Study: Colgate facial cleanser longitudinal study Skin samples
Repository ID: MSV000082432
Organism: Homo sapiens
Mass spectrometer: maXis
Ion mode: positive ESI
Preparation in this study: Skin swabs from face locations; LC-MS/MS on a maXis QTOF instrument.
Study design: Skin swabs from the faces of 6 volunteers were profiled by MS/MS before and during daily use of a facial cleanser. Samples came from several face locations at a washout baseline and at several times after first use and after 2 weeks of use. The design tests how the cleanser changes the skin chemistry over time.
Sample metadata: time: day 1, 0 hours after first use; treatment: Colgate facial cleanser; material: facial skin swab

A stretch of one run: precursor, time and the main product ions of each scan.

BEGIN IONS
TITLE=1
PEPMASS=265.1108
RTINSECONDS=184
84.960 4
117.070 4
139.147 4
145.062 6
173.059 51
174.070 5
188.087 4
190.063 18
202.050 4
203.070 10
205.084 100
206.085 11
209.112 9
217.083 23
223.091 9
235.099 26
236.096 7
249.146 7
END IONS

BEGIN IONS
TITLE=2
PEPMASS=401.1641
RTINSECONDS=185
167.073 100
207.077 38
211.090 36
217.066 43
217.100 90
247.093 45
248.092 25
263.082 46
311.085 28
323.145 30
330.110 38
330.143 32
331.117 75
383.126 37
383.158 74
383.195 27
384.145 41
401.167 82
END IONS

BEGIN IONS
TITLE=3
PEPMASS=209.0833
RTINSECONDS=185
99.032 12
103.053 10
107.085 11
118.032 17
139.075 10
145.089 11
166.044 11
167.066 10
169.082 14
171.033 11
173.094 10
177.030 12
177.051 100
178.059 18
181.077 11
187.102 11
191.066 72
193.046 12
END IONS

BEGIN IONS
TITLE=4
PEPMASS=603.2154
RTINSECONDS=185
174.061 55
181.053 97
197.080 91
205.085 83
209.162 47
255.061 46
255.085 52
263.084 80
265.095 54
289.184 66
301.077 45
307.151 61
319.112 59
331.082 53
365.098 56
416.160 47
441.145 100
601.327 66
END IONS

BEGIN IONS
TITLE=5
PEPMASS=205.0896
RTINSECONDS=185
125.102 25
132.059 24
145.057 7
146.058 12
147.083 16
153.117 14
155.038 17
171.024 11
173.033 43
173.057 59
174.040 14
174.064 10
181.019 13
189.114 100
190.045 16
190.067 25
END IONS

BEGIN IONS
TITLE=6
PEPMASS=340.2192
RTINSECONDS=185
87.052 39
89.062 93
117.093 29
125.084 24
133.069 35
133.092 82
146.093 29
155.062 24
163.123 23
170.097 28
177.084 48
177.118 100
178.128 32
221.132 22
229.155 25
239.161 23
321.135 33
327.199 22
END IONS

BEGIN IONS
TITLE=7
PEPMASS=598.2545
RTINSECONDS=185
97.030 18
167.080 19
167.104 20
173.022 16
185.054 20
190.052 18
205.076 42
217.055 16
219.057 18
225.103 16
235.057 23
265.097 100
265.145 19
266.104 28
271.022 18
309.137 26
330.138 16
401.176 30
END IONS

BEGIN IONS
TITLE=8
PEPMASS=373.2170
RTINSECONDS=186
95.085 4
109.099 7
119.089 4
133.099 5
135.115 10
136.120 3
146.050 3
175.127 3
175.143 8
175.169 3
177.109 4
191.142 10
193.159 16
193.187 4
194.160 7
211.168 100
212.169 9
373.217 3
END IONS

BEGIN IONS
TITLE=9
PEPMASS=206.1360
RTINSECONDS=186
125.105 12
144.013 9
145.057 11
145.094 11
147.008 15
171.016 15
171.112 15
174.069 14
183.002 8
189.116 100
190.090 8
190.119 12
END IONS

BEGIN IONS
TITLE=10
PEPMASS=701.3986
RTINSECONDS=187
75.044 15
87.052 11
175.078 12
199.134 14
303.078 16
326.145 12
341.151 18
343.096 12
345.113 13
363.156 15
409.153 12
445.176 17
446.208 13
456.174 12
517.189 16
655.197 12
699.314 12
701.400 100
END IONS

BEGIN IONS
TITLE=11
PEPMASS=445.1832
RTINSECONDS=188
95.086 5
99.039 6
130.082 5
133.080 7
175.110 7
181.095 4
214.106 4
251.136 6
259.026 5
283.134 6
292.158 4
301.109 4
307.159 4
331.165 5
345.212 4
373.172 4
429.253 4
445.181 100
END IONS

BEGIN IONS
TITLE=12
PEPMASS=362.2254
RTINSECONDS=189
89.057 26
90.061 18
102.057 14
133.084 100
157.096 9
162.060 9
163.071 25
167.062 26
175.112 11
177.113 52
193.109 10
207.066 9
212.130 10
221.132 10
235.092 10
283.171 10
325.204 11
327.169 13
END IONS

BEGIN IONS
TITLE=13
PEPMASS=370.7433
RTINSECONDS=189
89.061 33
103.044 29
133.094 84
143.113 31
159.096 33
165.097 31
176.165 28
177.115 100
178.119 32
181.162 40
245.152 29
322.036 28
327.209 28
351.218 45
353.200 51
355.158 29
362.714 33
369.201 43
END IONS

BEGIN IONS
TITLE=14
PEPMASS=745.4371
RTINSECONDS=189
157.051 7
175.102 12
179.131 9
211.137 7
263.063 7
267.141 8
353.157 7
401.144 7
419.099 7
435.258 8
441.062 7
443.211 8
445.113 8
611.396 7
627.359 7
743.291 8
743.386 8
745.432 100
END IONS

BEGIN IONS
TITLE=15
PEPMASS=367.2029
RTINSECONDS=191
97.069 25
113.095 34
121.065 25
123.085 26
125.101 23
139.115 31
165.123 26
168.111 32
221.138 25
243.149 24
289.184 25
313.217 25
329.193 37
333.179 34
349.211 24
352.177 30
365.149 41
365.200 100
END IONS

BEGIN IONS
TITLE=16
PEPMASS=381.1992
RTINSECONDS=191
89.063 70
95.053 71
99.045 76
118.088 50
133.086 67
135.078 53
165.105 47
181.045 50
183.060 51
183.105 57
195.118 54
251.123 73
288.093 57
295.146 61
309.216 52
323.145 60
379.170 100
379.230 47
END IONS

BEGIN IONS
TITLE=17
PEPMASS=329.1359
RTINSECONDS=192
120.082 15
161.051 18
165.071 22
183.075 23
190.081 17
191.073 17
199.086 22
201.126 15
211.078 100
251.100 17
253.085 30
277.181 20
291.199 21
293.120 26
295.192 20
309.127 18
311.133 47
327.128 15
END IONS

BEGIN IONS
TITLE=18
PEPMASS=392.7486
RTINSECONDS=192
89.060 72
103.040 61
133.087 100
134.071 22
138.061 19
167.066 41
175.095 19
177.104 40
194.090 19
221.120 25
221.144 42
223.142 18
233.148 27
262.164 27
283.175 19
375.176 24
391.161 38
391.211 57
END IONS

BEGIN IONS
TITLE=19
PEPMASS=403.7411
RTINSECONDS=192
89.049 56
89.064 57
90.060 38
118.095 30
122.073 32
133.082 100
155.097 30
166.090 39
173.074 31
177.108 98
183.096 31
188.115 46
233.073 32
257.147 33
283.189 46
288.149 32
289.179 35
352.209 32
END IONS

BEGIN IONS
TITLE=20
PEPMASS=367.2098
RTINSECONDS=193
121.038 7
121.074 8
123.044 14
138.068 7
143.072 10
156.069 7
184.163 6
207.140 10
225.125 6
249.136 7
261.180 7
267.147 7
319.081 9
347.215 7
351.213 7
365.141 24
365.193 52
367.215 100
END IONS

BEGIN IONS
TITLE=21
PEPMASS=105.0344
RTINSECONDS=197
95.050 14
96.052 4
105.032 100
END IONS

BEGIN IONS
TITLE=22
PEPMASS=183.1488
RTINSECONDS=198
85.065 7
97.979 7
115.979 3
123.031 7
155.073 11
156.133 27
156.172 1
157.134 6
157.160 15
159.963 11
159.984 14
161.082 7
161.111 6
165.126 6
174.994 3
183.151 100
END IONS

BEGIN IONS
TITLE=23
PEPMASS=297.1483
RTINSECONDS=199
99.082 9
103.053 10
107.049 16
133.067 31
151.037 9
177.092 12
199.077 32
211.075 22
223.073 12
225.095 12
237.096 22
251.106 16
277.147 16
278.156 15
279.140 100
280.146 26
295.169 52
297.152 98
END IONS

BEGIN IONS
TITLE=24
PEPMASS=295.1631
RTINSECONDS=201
121.044 7
167.065 9
181.123 7
193.126 9
193.163 6
201.075 7
202.120 9
211.138 24
219.136 9
234.179 8
241.141 12
249.187 7
259.146 12
259.241 8
275.213 8
277.157 100
279.152 7
292.231 7
END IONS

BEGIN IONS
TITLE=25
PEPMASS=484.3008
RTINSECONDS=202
133.087 24
157.071 10
177.057 22
177.116 18
183.105 12
251.155 10
268.173 10
301.136 12
329.107 23
351.210 9
438.296 16
465.304 10
466.289 10
481.253 13
481.276 17
482.206 11
482.274 25
484.295 100
END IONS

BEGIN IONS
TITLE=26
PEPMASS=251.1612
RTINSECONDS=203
97.062 6
151.984 8
164.119 11
173.074 7
175.071 5
175.110 11
189.163 10
211.107 10
217.148 6
233.115 9
233.156 9
233.177 11
235.127 9
251.161 100
END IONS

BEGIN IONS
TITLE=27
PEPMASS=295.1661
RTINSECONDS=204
99.043 21
105.039 20
123.076 30
139.070 27
145.096 24
154.106 19
167.139 28
169.119 20
174.107 24
181.161 19
211.136 20
231.108 22
261.150 26
277.162 100
278.160 30
279.189 19
293.142 19
293.174 55
END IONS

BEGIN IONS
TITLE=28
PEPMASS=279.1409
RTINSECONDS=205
115.055 23
123.048 29
146.073 24
161.131 24
170.110 45
171.135 23
199.070 29
204.177 29
205.066 35
210.057 31
210.077 24
211.074 70
214.162 23
225.099 44
232.170 100
233.145 32
237.069 28
252.102 49
END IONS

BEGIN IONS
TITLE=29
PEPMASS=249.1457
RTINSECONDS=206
99.051 21
131.061 9
135.101 8
160.040 18
191.071 4
227.092 8
232.086 10
249.146 100
END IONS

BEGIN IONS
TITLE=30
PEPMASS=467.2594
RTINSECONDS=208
189.060 12
195.035 11
199.135 11
221.156 12
223.128 15
265.147 19
277.109 22
283.174 12
287.151 11
292.163 12
305.146 16
309.145 11
329.164 11
392.205 15
437.242 11
465.196 29
465.249 52
467.262 100
END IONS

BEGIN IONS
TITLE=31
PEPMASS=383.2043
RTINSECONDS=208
83.086 51
95.084 62
127.081 54
136.114 58
154.108 54
166.083 48
166.138 56
171.117 70
183.127 50
195.117 59
203.142 59
210.139 54
225.084 67
225.153 67
247.134 62
267.121 89
381.193 100
381.273 47
END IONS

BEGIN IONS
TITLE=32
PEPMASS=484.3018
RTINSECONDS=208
82.069 14
133.091 19
134.082 17
165.125 13
175.082 14
176.106 25
181.089 17
204.107 13
212.108 18
217.091 14
261.117 14
327.093 14
465.263 14
466.172 16
481.250 14
482.225 17
482.256 20
484.302 100
END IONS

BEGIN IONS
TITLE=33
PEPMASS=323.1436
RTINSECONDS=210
107.091 24
109.065 28
123.055 29
135.076 53
147.119 29
165.097 29
168.064 32
181.056 48
215.060 38
227.133 35
233.157 33
257.180 28
295.115 25
303.163 29
304.123 28
305.173 100
306.216 39
321.155 42
END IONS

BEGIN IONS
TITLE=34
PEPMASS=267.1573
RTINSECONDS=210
113.094 24
122.109 21
125.092 21
147.113 13
150.103 12
155.099 11
159.109 10
161.089 13
165.084 13
175.108 12
203.076 14
207.134 7
209.110 15
240.161 14
251.125 10
263.007 8
265.132 13
267.153 100
END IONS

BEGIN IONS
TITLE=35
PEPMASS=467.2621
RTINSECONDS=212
143.116 18
217.112 21
226.133 21
231.072 21
251.128 20
261.250 19
267.142 18
279.125 23
293.181 18
307.159 20
325.213 19
447.245 18
450.316 22
451.125 18
465.207 25
465.240 50
465.272 77
467.262 100
END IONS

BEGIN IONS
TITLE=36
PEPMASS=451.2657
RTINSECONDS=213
89.062 60
123.123 18
137.101 23
151.036 21
161.071 21
161.147 28
197.141 21
205.128 23
264.125 32
267.134 19
297.069 19
345.156 19
358.168 18
381.184 19
397.187 20
397.234 29
433.246 22
449.259 100
END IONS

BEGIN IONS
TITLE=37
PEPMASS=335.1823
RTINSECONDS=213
93.072 51
105.039 53
110.070 43
127.080 49
155.106 64
160.123 92
194.112 61
212.119 53
215.130 100
219.148 47
239.128 57
249.157 45
277.146 49
281.191 51
298.231 56
301.157 71
317.157 53
333.166 91
END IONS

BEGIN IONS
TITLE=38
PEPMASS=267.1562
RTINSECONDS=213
95.084 7
111.076 9
119.079 8
127.116 7
133.092 4
161.127 5
169.077 7
175.072 7
181.118 5
187.116 6
211.207 8
225.094 7
237.111 4
248.170 4
249.106 4
249.144 5
251.171 4
267.155 100
END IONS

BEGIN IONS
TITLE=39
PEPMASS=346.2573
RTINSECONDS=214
102.090 10
111.121 10
136.042 10
137.103 14
155.112 16
156.080 11
156.148 10
168.178 13
173.122 13
174.063 11
181.114 11
188.077 9
194.048 10
195.104 11
293.203 11
309.206 12
311.214 18
346.262 100
END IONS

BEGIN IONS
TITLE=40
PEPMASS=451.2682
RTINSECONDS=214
133.086 6
150.086 6
175.129 6
181.043 6
183.103 6
219.109 7
222.115 6
251.132 5
267.150 7
271.158 6
303.083 7
406.127 8
423.220 6
433.253 6
435.260 9
449.219 8
449.255 27
451.269 100
END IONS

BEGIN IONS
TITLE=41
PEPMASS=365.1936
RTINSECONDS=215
105.038 13
157.079 13
159.098 24
203.077 13
208.092 12
215.129 34
216.127 17
228.122 13
249.107 20
291.142 13
293.237 12
305.135 12
331.190 13
347.200 18
349.220 13
363.149 17
363.198 27
365.189 100
END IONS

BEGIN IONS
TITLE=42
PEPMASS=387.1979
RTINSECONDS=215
107.093 84
137.093 63
167.065 77
175.073 59
189.034 60
189.130 74
199.143 86
207.076 59
253.181 59
277.144 65
313.226 65
315.140 88
331.126 80
353.218 67
357.155 59
359.144 100
385.118 85
385.192 87
END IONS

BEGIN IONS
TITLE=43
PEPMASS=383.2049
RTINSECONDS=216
93.065 49
99.046 43
123.042 37
136.110 43
153.091 37
161.100 35
197.121 35
201.118 43
215.122 100
223.139 58
237.169 52
279.124 34
290.203 81
294.198 45
303.191 44
347.222 57
348.186 47
381.180 59
END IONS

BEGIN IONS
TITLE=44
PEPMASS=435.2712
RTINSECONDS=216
107.038 47
133.075 36
159.089 31
167.071 30
178.068 30
189.131 31
212.113 31
225.122 36
236.104 28
255.150 28
272.087 28
289.138 32
307.173 100
308.167 31
309.180 32
361.190 34
377.227 35
433.270 39
END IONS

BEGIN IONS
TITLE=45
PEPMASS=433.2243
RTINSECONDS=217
90.064 30
107.046 26
160.136 29
167.064 29
235.094 34
259.174 30
277.140 29
291.052 27
297.200 32
300.186 30
307.165 80
308.176 46
335.176 31
349.175 45
361.171 38
415.216 41
417.250 27
433.221 100
END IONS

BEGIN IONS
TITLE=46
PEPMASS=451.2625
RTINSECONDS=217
165.052 8
177.053 9
187.057 9
190.056 7
207.058 8
225.114 7
237.162 6
254.113 8
264.077 8
273.130 6
307.132 9
345.080 7
356.141 6
374.212 8
435.282 7
435.319 7
449.253 42
451.261 100
END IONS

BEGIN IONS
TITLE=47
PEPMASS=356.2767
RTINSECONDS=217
98.977 5
151.117 6
153.095 6
165.096 5
169.118 7
173.125 7
191.110 4
213.164 5
239.110 4
257.114 4
278.147 4
311.072 6
319.178 5
321.199 5
323.180 6
331.162 4
340.246 7
356.278 100
END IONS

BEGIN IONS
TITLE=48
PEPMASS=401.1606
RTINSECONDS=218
107.047 9
159.079 9
163.031 8
167.072 10
217.081 44
247.092 13
263.102 9
267.163 9
289.080 10
307.099 13
316.077 9
330.107 21
331.115 10
337.113 10
339.126 10
352.131 17
383.141 18
401.166 100
END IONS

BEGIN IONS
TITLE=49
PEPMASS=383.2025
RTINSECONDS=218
123.040 19
123.079 14
129.091 22
164.097 17
181.080 22
191.078 14
236.127 17
247.161 14
251.117 19
267.115 20
294.150 17
347.179 27
363.168 16
365.235 15
381.151 29
381.188 21
381.207 23
383.204 100
END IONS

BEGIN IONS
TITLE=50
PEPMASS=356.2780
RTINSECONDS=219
109.100 29
135.112 26
140.117 30
149.061 24
153.054 27
219.024 23
225.008 32
227.128 33
238.049 24
258.101 26
276.074 27
283.157 28
292.179 23
309.114 25
315.096 23
325.093 26
343.159 34
356.281 100
END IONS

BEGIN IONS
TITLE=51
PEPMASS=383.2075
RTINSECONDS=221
107.090 33
115.081 31
175.133 32
196.135 23
207.102 26
223.095 27
237.113 41
245.121 37
256.149 24
267.088 24
267.123 30
291.161 23
309.247 24
365.171 26
367.266 30
381.191 87
381.230 70
383.210 100
END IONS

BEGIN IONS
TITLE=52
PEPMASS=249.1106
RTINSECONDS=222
113.066 7
145.103 4
159.119 11
161.097 5
173.106 6
187.167 6
193.061 4
218.102 2
231.140 5
245.101 8
247.097 6
249.114 100
END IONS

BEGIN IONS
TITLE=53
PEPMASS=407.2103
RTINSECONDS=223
131.093 10
167.089 9
167.139 10
191.134 10
199.160 9
205.112 9
207.095 12
251.131 16
277.103 11
283.130 9
303.123 9
319.219 10
371.223 11
387.150 10
389.234 8
405.024 9
405.170 16
407.205 100
END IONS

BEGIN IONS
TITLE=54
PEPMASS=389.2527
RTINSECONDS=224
76.039 92
153.050 80
162.077 65
169.109 73
177.127 66
181.128 71
186.049 67
203.118 73
235.101 70
246.107 100
255.086 82
285.111 75
303.069 76
325.205 70
336.212 77
353.232 84
354.259 89
387.149 100
END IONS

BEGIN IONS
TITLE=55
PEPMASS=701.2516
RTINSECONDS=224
89.061 3
181.053 100
182.054 5
199.061 12
200.066 2
232.131 2
301.187 2
325.094 5
343.106 22
344.111 4
467.176 2
END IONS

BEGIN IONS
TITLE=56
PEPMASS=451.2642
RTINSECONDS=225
125.097 28
161.062 48
173.130 23
185.132 31
224.168 26
239.127 24
245.145 60
245.195 23
284.135 32
348.115 23
391.203 26
392.199 27
397.216 27
431.236 22
433.231 38
435.254 25
449.203 49
449.262 100
END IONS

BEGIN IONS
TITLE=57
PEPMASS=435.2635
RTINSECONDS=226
107.074 19
111.119 10
143.105 13
165.097 13
170.075 10
180.134 10
190.062 9
205.079 9
272.163 9
277.219 9
318.128 10
332.107 10
352.205 10
377.261 10
402.212 10
433.187 9
433.233 17
435.269 100
END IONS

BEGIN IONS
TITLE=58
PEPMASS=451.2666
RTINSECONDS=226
163.070 22
181.057 34
206.066 22
209.073 24
237.104 43
245.072 23
251.118 20
265.120 24
272.164 24
279.159 20
299.097 25
303.082 30
321.149 28
337.198 20
415.195 22
423.186 22
433.241 39
449.248 100
END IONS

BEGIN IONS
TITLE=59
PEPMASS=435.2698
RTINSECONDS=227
110.075 69
143.078 51
156.085 51
163.127 72
167.070 91
185.075 57
214.978 52
233.145 58
249.116 62
275.072 61
283.136 61
295.215 56
333.190 51
389.218 63
397.212 53
417.233 71
433.200 69
433.235 100
END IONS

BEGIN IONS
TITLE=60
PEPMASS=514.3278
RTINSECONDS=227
89.057 23
133.079 56
177.114 59
197.113 21
215.127 100
216.132 18
221.143 18
259.151 38
277.142 14
353.211 17
479.252 17
479.291 20
481.198 16
497.281 34
497.315 20
511.256 14
512.296 16
514.329 78
END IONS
